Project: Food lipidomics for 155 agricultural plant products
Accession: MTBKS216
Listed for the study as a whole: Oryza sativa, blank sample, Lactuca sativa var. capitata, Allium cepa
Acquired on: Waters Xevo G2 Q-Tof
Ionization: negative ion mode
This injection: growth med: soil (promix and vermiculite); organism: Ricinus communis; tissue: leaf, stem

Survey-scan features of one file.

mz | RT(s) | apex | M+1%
144.883 | 486 | 5.9e2 | -
182.835 | 486 | 2.8e2 | -
144.878 | 487 | 4.9e2 | -
139.007 | 487 | 2.8e2 | -
952.513 | 487 | 2.6e2 | -
696.464 | 487 | 2.6e2 | -
119.946 | 487 | 2.2e2 | -
324.716 | 487 | 2.6e2 | -
136.051 | 488 | 4.0e2 | -
673.480 | 488 | 2.9e2 | -
748.607 | 488 | 2.7e2 | -
319.231 | 488 | 2.3e2 | -
187.938 | 488 | 3.8e2 | -
322.717 | 488 | 3.0e2 | -
160.844 | 488 | 2.0e2 | -
109.041 | 488 | 8.7e2 | -
137.033 | 488 | 2.0e2 | -
199.805 | 488 | 7.6e2 | -
694.459 | 488 | 4.0e2 | -
187.944 | 488 | 2.7e2 | -
142.885 | 489 | 5.0e2 | -
221.845 | 489 | 4.7e2 | -
669.447 | 489 | 6.9e2 | -
575.575 | 489 | 5.1e2 | -
697.476 | 489 | 4.4e2 | -
157.931 | 489 | 4.2e2 | -
148.051 | 490 | 3.3e2 | -
794.601 | 490 | 3.3e2 | 57
750.637 | 490 | 2.0e2 | -
794.567 | 490 | 2.8e2 | -
299.203 | 490 | 6.3e2 | -
221.841 | 490 | 3.8e2 | -
142.881 | 491 | 4.0e2 | -
125.036 | 491 | 2.1e2 | -
697.489 | 491 | 5.1e2 | -
575.582 | 491 | 3.7e2 | -
144.925 | 491 | 2.9e2 | -
148.056 | 491 | 2.8e2 | -
300.200 | 491 | 2.4e2 | -
146.967 | 491 | 3.8e2 | -
101.933 | 492 | 2.4e2 | -
698.482 | 492 | 3.8e2 | -
121.044 | 492 | 3.3e2 | -
696.473 | 492 | 2.6e2 | -
219.845 | 492 | 6.3e2 | -
731.444 | 492 | 4.3e2 | -
162.840 | 492 | 3.8e2 | -
672.467 | 492 | 4.0e2 | -
146.971 | 492 | 3.6e2 | -
123.056 | 493 | 7.7e2 | -
107.026 | 493 | 6.3e2 | -
160.845 | 493 | 2.4e2 | -
159.976 | 493 | 2.0e2 | -
673.475 | 493 | 4.0e2 | -
142.883 | 493 | 3.8e2 | -
299.200 | 493 | 7.5e2 | -
255.818 | 493 | 2.2e2 | -
694.458 | 494 | 8.3e2 | -
937.542 | 494 | 4.0e2 | -
219.842 | 494 | 3.5e2 | -
121.037 | 495 | 6.2e2 | -
693.445 | 495 | 3.2e2 | -
101.936 | 495 | 3.1e2 | -
187.940 | 495 | 2.4e2 | -
669.451 | 495 | 5.0e2 | -
670.444 | 495 | 2.2e2 | -
245.949 | 495 | 2.0e2 | -
133.042 | 496 | 2.6e2 | -
748.609 | 496 | 2.6e2 | -
322.714 | 496 | 5.4e2 | -
320.714 | 496 | 5.5e2 | -
430.635 | 496 | 2.2e2 | -
758.472 | 496 | 2.0e2 | -
669.454 | 498 | 4.8e2 | -
109.041 | 498 | 8.3e2 | -
257.820 | 498 | 4.7e2 | -
322.718 | 498 | 4.7e2 | -
756.436 | 498 | 2.3e2 | -
219.847 | 499 | 5.5e2 | -
938.553 | 499 | 4.5e2 | -
696.464 | 499 | 3.2e2 | -
672.476 | 499 | 7.4e2 | -
123.056 | 499 | 2.7e2 | -
698.484 | 499 | 2.1e2 | -
106.044 | 499 | 4.3e2 | -
324.712 | 499 | 4.0e2 | -
485.285 | 499 | 3.0e2 | -
320.717 | 499 | 2.9e2 | -
699.493 | 499 | 3.1e2 | -
255.819 | 500 | 2.4e2 | -
195.814 | 500 | 6.6e2 | -
159.891 | 500 | 2.8e2 | -
673.468 | 500 | 2.3e2 | -
187.944 | 500 | 2.2e2 | -
670.448 | 500 | 1.9e2 | -
937.536 | 500 | 4.6e2 | -
159.977 | 500 | 1.9e2 | -
697.483 | 501 | 6.3e2 | -
669.436 | 501 | 5.4e2 | -
318.722 | 501 | 3.4e2 | -
564.577 | 501 | 7.2e2 | -
673.480 | 501 | 6.0e2 | -
142.881 | 501 | 3.6e2 | -
162.844 | 501 | 3.1e2 | -
563.573 | 502 | 8.6e2 | -
673.471 | 502 | 4.4e2 | -
181.940 | 502 | 2.0e2 | -
695.452 | 503 | 5.9e2 | -
101.935 | 503 | 2.6e2 | -
758.441 | 503 | 2.3e2 | -
195.815 | 504 | 5.0e2 | -
430.627 | 504 | 2.3e2 | -
142.884 | 504 | 3.9e2 | -
322.716 | 504 | 3.7e2 | -
144.883 | 504 | 3.3e2 | -
106.043 | 504 | 2.0e2 | -
107.025 | 504 | 3.0e2 | -
148.052 | 504 | 2.8e2 | -
146.874 | 504 | 2.1e2 | -
693.446 | 504 | 4.8e2 | -
938.538 | 504 | 2.8e2 | -
485.283 | 504 | 2.8e2 | -
182.839 | 504 | 2.7e2 | -
299.197 | 505 | 8.0e2 | -
123.055 | 505 | 3.8e2 | -
697.487 | 505 | 5.5e2 | -
673.484 | 505 | 3.8e2 | -
146.966 | 505 | 3.5e2 | -
127.049 | 506 | 2.6e2 | -
134.040 | 506 | 4.3e2 | -
142.880 | 506 | 3.3e2 | -
255.822 | 507 | 5.8e2 | -
494.111 | 507 | 2.8e2 | -
937.533 | 507 | 3.2e2 | -
318.718 | 507 | 2.3e2 | -
221.843 | 507 | 7.2e2 | -
187.939 | 508 | 2.2e2 | -
199.806 | 508 | 4.9e2 | -
124.051 | 509 | 2.1e2 | -
670.456 | 509 | 2.5e2 | -
199.802 | 509 | 4.3e2 | -
144.884 | 510 | 4.9e2 | -
121.041 | 510 | 4.6e2 | -
320.720 | 510 | 4.5e2 | -
137.013 | 510 | 2.7e2 | -
693.457 | 510 | 3.4e2 | -
696.458 | 510 | 2.8e2 | -
669.443 | 511 | 8.8e2 | -
219.847 | 511 | 4.6e2 | -
201.957 | 511 | 2.0e2 | -
199.809 | 511 | 7.2e2 | -
695.461 | 512 | 6.8e2 | -
115.922 | 512 | 2.4e2 | -
123.055 | 512 | 3.5e2 | -
107.024 | 512 | 2.4e2 | -
671.475 | 513 | 6.5e2 | -
320.713 | 513 | 3.6e2 | -
756.458 | 513 | 2.3e2 | -
485.285 | 513 | 4.1e2 | -
673.474 | 513 | 3.1e2 | -
148.050 | 513 | 2.1e2 | -
101.932 | 513 | 2.6e2 | -
320.719 | 514 | 4.4e2 | -
187.942 | 514 | 3.2e2 | -
300.205 | 514 | 3.6e2 | -
699.496 | 515 | 3.9e2 | -
123.051 | 515 | 3.0e2 | -
578.589 | 515 | 3.2e2 | -
221.846 | 515 | 3.1e2 | -
187.941 | 515 | 2.4e2 | -
669.450 | 515 | 5.5e2 | -
219.849 | 515 | 4.2e2 | -
322.714 | 516 | 7.0e2 | -
577.594 | 516 | 3.9e2 | -
162.837 | 516 | 3.2e2 | -
134.037 | 516 | 2.8e2 | -
485.295 | 516 | 1.9e2 | -
818.678 | 516 | 4.0e2 | -
106.043 | 516 | 2.4e2 | -
159.975 | 516 | 2.2e2 | -
695.469 | 517 | 5.1e2 | -
673.490 | 517 | 2.4e2 | -
121.044 | 517 | 2.2e2 | -
195.811 | 517 | 6.2e2 | -
698.497 | 517 | 2.1e2 | -
697.481 | 517 | 7.2e2 | -
127.053 | 517 | 3.1e2 | -
670.448 | 518 | 2.2e2 | -
300.212 | 518 | 2.6e2 | -
937.534 | 518 | 2.9e2 | -
669.435 | 519 | 5.6e2 | -
125.036 | 519 | 2.1e2 | -
322.713 | 519 | 3.8e2 | -
146.967 | 519 | 5.7e2 | -
201.956 | 519 | 2.5e2 | -
142.881 | 519 | 6.9e2 | -
696.465 | 519 | 4.1e2 | -
693.434 | 520 | 4.0e2 | -
146.873 | 520 | 2.1e2 | -
221.843 | 520 | 2.6e2 | -
699.491 | 520 | 2.2e2 | -
146.962 | 520 | 5.0e2 | -
199.802 | 520 | 4.6e2 | -
162.894 | 520 | 2.5e2 | -
604.625 | 520 | 2.5e2 | -
670.451 | 521 | 4.0e2 | -
124.052 | 521 | 2.7e2 | -
695.458 | 521 | 6.4e2 | -
199.807 | 521 | 3.3e2 | -
159.068 | 521 | 1.9e2 | -
219.845 | 522 | 6.9e2 | -
101.937 | 522 | 3.5e2 | -
696.479 | 522 | 2.6e2 | -
344.188 | 522 | 2.2e2 | -
139.005 | 523 | 3.4e2 | -
107.025 | 523 | 2.5e2 | -
136.054 | 523 | 1.9e2 | -
123.057 | 523 | 2.3e2 | -
257.823 | 523 | 2.4e2 | -
187.943 | 523 | 4.0e2 | -
159.977 | 523 | 3.2e2 | -
757.455 | 524 | 2.8e2 | -
669.456 | 524 | 5.9e2 | -
146.967 | 525 | 3.4e2 | -
673.458 | 525 | 3.2e2 | -
322.716 | 525 | 3.4e2 | -
672.459 | 525 | 3.3e2 | -
937.527 | 525 | 2.7e2 | -
693.454 | 526 | 5.7e2 | -
670.457 | 526 | 3.5e2 | -
320.716 | 526 | 5.2e2 | -
938.542 | 526 | 2.1e2 | -
695.462 | 526 | 5.2e2 | -
139.006 | 526 | 2.2e2 | -
951.508 | 526 | 2.1e2 | -
485.287 | 527 | 3.5e2 | -
221.842 | 527 | 2.8e2 | -
107.024 | 528 | 2.4e2 | -
162.839 | 528 | 6.1e2 | -
195.810 | 528 | 6.2e2 | -
146.965 | 528 | 2.7e2 | -
101.934 | 528 | 2.4e2 | -
219.846 | 529 | 7.0e2 | -
322.716 | 529 | 5.9e2 | -
142.882 | 529 | 3.9e2 | -
123.054 | 529 | 3.0e2 | -
696.461 | 529 | 4.3e2 | -
123.057 | 530 | 4.5e2 | -
592.613 | 530 | 3.5e2 | -
169.052 | 530 | 2.1e2 | -
144.878 | 530 | 4.9e2 | -
670.462 | 530 | 2.9e2 | -
136.053 | 530 | 2.0e2 | -
124.056 | 530 | 2.0e2 | -
591.616 | 531 | 8.0e2 | -
1049.855 | 531 | 2.2e2 | -
937.527 | 531 | 3.6e2 | -
124.049 | 531 | 2.6e2 | -
699.506 | 531 | 2.3e2 | -
591.607 | 531 | 8.9e2 | -
221.843 | 531 | 3.8e2 | -
257.819 | 531 | 2.6e2 | -
695.463 | 532 | 5.0e2 | -
199.807 | 532 | 4.3e2 | -
322.712 | 532 | 3.6e2 | -
130.042 | 533 | 2.9e2 | -
109.040 | 533 | 8.6e2 | -
670.452 | 533 | 2.7e2 | -
697.471 | 533 | 6.8e2 | -
734.469 | 533 | 3.2e2 | -
148.049 | 533 | 2.2e2 | -
162.895 | 533 | 2.0e2 | -
122.032 | 533 | 2.0e2 | -
320.719 | 533 | 3.8e2 | -
195.812 | 534 | 6.3e2 | -
693.443 | 534 | 4.8e2 | -
187.941 | 534 | 3.1e2 | -
697.485 | 534 | 3.7e2 | -
300.210 | 534 | 2.0e2 | -
107.024 | 534 | 1.9e2 | -
146.965 | 534 | 4.3e2 | -
144.877 | 535 | 7.1e2 | -
111.009 | 535 | 3.3e2 | -
106.041 | 535 | 2.4e2 | -
136.052 | 535 | 2.3e2 | -
324.717 | 535 | 2.6e2 | -
695.463 | 535 | 5.4e2 | -
142.883 | 535 | 3.6e2 | -
201.956 | 535 | 2.4e2 | -
673.479 | 535 | 3.6e2 | -
134.034 | 535 | 1.9e2 | -
320.712 | 536 | 3.4e2 | -
199.803 | 536 | 3.0e2 | -
698.481 | 536 | 3.4e2 | -
121.041 | 536 | 3.3e2 | -
127.050 | 536 | 2.3e2 | -
123.055 | 536 | 3.6e2 | -
119.947 | 537 | 3.7e2 | -
107.025 | 537 | 2.8e2 | -
221.845 | 537 | 3.1e2 | -
136.053 | 537 | 2.3e2 | -
255.823 | 537 | 2.2e2 | -
322.714 | 537 | 4.6e2 | -
109.039 | 538 | 6.5e2 | -
106.041 | 538 | 3.8e2 | -
197.811 | 538 | 5.9e2 | -
138.024 | 538 | 2.4e2 | -
672.466 | 539 | 7.2e2 | -
199.803 | 539 | 7.1e2 | -
696.463 | 539 | 3.6e2 | -
187.936 | 539 | 2.9e2 | -
137.008 | 539 | 2.7e2 | -
261.887 | 539 | 2.0e2 | -
148.053 | 539 | 2.3e2 | -
695.472 | 539 | 5.4e2 | -
693.463 | 539 | 3.4e2 | -
144.881 | 540 | 5.9e2 | -
673.482 | 540 | 5.1e2 | -
106.038 | 540 | 2.4e2 | -
134.036 | 540 | 2.1e2 | -
133.037 | 540 | 2.1e2 | -
121.033 | 541 | 3.0e2 | -
698.491 | 541 | 2.3e2 | -
699.491 | 541 | 3.8e2 | -
219.839 | 541 | 3.4e2 | -
101.935 | 541 | 3.4e2 | -
319.225 | 541 | 2.4e2 | -
159.978 | 541 | 2.2e2 | -
169.874 | 541 | 1.9e2 | -
671.473 | 541 | 8.1e2 | -
219.849 | 541 | 5.3e2 | -
106.041 | 542 | 2.3e2 | -
142.883 | 542 | 2.6e2 | -
199.807 | 542 | 3.9e2 | -
697.488 | 542 | 3.9e2 | -
257.818 | 542 | 3.6e2 | -
300.208 | 543 | 2.1e2 | -
670.451 | 543 | 7.7e2 | -
937.549 | 543 | 2.0e2 | -
182.838 | 543 | 2.5e2 | -
671.462 | 543 | 8.6e2 | -
139.010 | 543 | 3.6e2 | -
124.049 | 544 | 2.0e2 | -
109.038 | 544 | 8.5e2 | -
159.977 | 544 | 2.9e2 | -
672.476 | 544 | 2.9e2 | -
121.037 | 544 | 2.9e2 | -
187.940 | 544 | 2.0e2 | -
673.488 | 544 | 4.6e2 | -
322.718 | 544 | 4.1e2 | -
162.844 | 544 | 2.6e2 | -
197.806 | 545 | 5.2e2 | -
697.483 | 545 | 3.8e2 | 64
144.055 | 545 | 3.2e2 | -
146.969 | 545 | 2.7e2 | -
669.444 | 545 | 4.6e2 | -
164.895 | 545 | 2.1e2 | -
319.231 | 545 | 5.3e2 | -
219.844 | 546 | 6.3e2 | -
669.460 | 546 | 4.9e2 | -
695.457 | 546 | 4.7e2 | -
199.806 | 546 | 4.5e2 | -
255.820 | 546 | 3.3e2 | -
697.469 | 546 | 3.4e2 | -
107.026 | 546 | 2.4e2 | -
605.624 | 546 | 2.1e2 | -
669.444 | 547 | 3.0e2 | -
257.823 | 547 | 2.4e2 | -
672.462 | 547 | 2.6e2 | -
606.631 | 547 | 2.0e2 | -
142.881 | 548 | 3.3e2 | -
101.931 | 548 | 2.6e2 | -
695.469 | 548 | 8.3e2 | 52
197.809 | 548 | 5.5e2 | -
159.977 | 548 | 2.4e2 | -
109.041 | 549 | 8.2e2 | -
669.459 | 549 | 5.9e2 | -
320.717 | 549 | 5.6e2 | -
324.716 | 549 | 2.0e2 | -
322.717 | 550 | 5.4e2 | -
673.479 | 550 | 2.7e2 | -
195.814 | 550 | 7.5e2 | -
187.941 | 550 | 3.3e2 | -
107.027 | 550 | 2.1e2 | -
124.051 | 551 | 2.8e2 | -
182.834 | 551 | 2.1e2 | -
802.560 | 551 | 2.0e2 | -
699.485 | 551 | 6.9e2 | -
320.713 | 551 | 4.6e2 | -
319.229 | 551 | 2.3e2 | -
142.883 | 551 | 2.9e2 | -
195.810 | 552 | 6.1e2 | -
199.808 | 552 | 5.9e2 | -
134.037 | 552 | 2.1e2 | -
255.819 | 552 | 4.7e2 | -
697.491 | 552 | 4.5e2 | -
669.450 | 552 | 4.2e2 | -
293.174 | 553 | 2.2e2 | -
299.205 | 553 | 7.4e2 | -
672.468 | 553 | 6.6e2 | 56
